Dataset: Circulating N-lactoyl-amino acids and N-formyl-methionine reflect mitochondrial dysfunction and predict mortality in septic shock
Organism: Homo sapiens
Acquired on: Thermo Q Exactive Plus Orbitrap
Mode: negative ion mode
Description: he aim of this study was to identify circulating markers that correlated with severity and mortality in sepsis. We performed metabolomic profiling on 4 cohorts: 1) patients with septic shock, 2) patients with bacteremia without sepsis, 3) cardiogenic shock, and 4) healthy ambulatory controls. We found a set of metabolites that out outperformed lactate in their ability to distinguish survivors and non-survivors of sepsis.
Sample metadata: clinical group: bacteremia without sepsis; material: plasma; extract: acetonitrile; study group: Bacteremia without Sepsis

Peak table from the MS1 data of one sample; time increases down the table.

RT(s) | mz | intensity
232 | 398.104 | 9.1e4
232 | 231.028 | 9.0e4
232 | 173.057 | 9.0e4
232 | 369.083 | 8.6e4
232 | 271.041 | 7.8e4
232 | 202.961 | 6.9e4
232 | 166.861 | 6.7e4
232 | 329.065 | 6.7e4
232 | 87.020 | 6.7e4
232 | 110.036 | 6.4e4
232 | 156.043 | 6.2e4
232 | 244.041 | 6.1e4
232 | 280.937 | 5.7e4
232 | 163.839 | 4.9e4
232 | 125.900 | 4.7e4
232 | 122.036 | 4.4e4
232 | 94.005 | 3.9e4
233 | 307.041 | 5.4e5
233 | 266.804 | 4.5e5
233 | 93.035 | 3.5e5
233 | 225.113 | 2.7e5
233 | 157.027 | 2.1e5
233 | 130.087 | 2.0e5
233 | 286.772 | 1.8e5
233 | 516.163 | 1.5e5
233 | 173.093 | 1.4e5
233 | 294.993 | 1.3e5
233 | 251.129 | 1.3e5
233 | 728.680 | 1.2e5
233 | 265.038 | 1.1e5
233 | 363.049 | 1.0e5
233 | 386.716 | 1.0e5
233 | 344.731 | 8.8e4
233 | 170.110 | 8.7e4
233 | 226.816 | 8.6e4
233 | 311.517 | 8.5e4
233 | 159.024 | 8.0e4
233 | 442.142 | 7.3e4
233 | 342.078 | 7.1e4
233 | 102.038 | 4.7e4
235 | 201.054 | 8.5e5
235 | 313.061 | 7.3e5
235 | 199.038 | 7.2e5
235 | 173.004 | 3.4e5
235 | 201.035 | 2.3e5
235 | 130.957 | 2.1e5
235 | 227.104 | 1.9e5
235 | 167.837 | 1.8e5
235 | 175.001 | 1.3e5
235 | 275.036 | 1.2e5
235 | 171.832 | 9.1e4
235 | 329.153 | 8.4e4
235 | 198.114 | 7.7e4
235 | 301.052 | 7.6e4
235 | 402.689 | 6.0e4
235 | 277.033 | 5.2e4
235 | 114.936 | 5.2e4
236 | 354.120 | 4.2e5
236 | 261.088 | 4.1e5
236 | 225.063 | 3.8e5
236 | 87.045 | 3.5e5
236 | 325.081 | 2.6e5
236 | 326.760 | 2.4e5
236 | 328.757 | 2.2e5
236 | 324.763 | 1.3e5
236 | 303.607 | 1.2e5
236 | 384.719 | 1.1e5
236 | 233.103 | 1.1e5
236 | 153.869 | 1.1e5
236 | 195.906 | 9.8e4
236 | 342.734 | 9.3e4
236 | 330.754 | 8.6e4
236 | 442.677 | 7.5e4
236 | 388.713 | 6.7e4
236 | 460.648 | 5.9e4
236 | 400.692 | 5.9e4
236 | 155.866 | 5.8e4
236 | 446.671 | 5.3e4
236 | 252.122 | 5.2e4
236 | 161.082 | 4.8e4
236 | 382.721 | 4.6e4
236 | 500.636 | 4.0e4
236 | 404.687 | 3.6e4
236 | 560.591 | 3.5e4
236 | 150.056 | 3.3e4
237 | 197.808 | 3.3e5
237 | 195.811 | 2.6e5
237 | 199.805 | 1.5e5
237 | 346.133 | 1.4e5
237 | 126.017 | 9.5e4
237 | 184.062 | 8.9e4
237 | 109.041 | 8.4e4
237 | 106.041 | 6.7e4
237 | 168.858 | 6.2e4
237 | 130.023 | 5.9e4
237 | 214.837 | 5.5e4
237 | 139.051 | 5.4e4
237 | 242.985 | 5.1e4
237 | 141.022 | 3.0e4
238 | 160.062 | 5.3e5
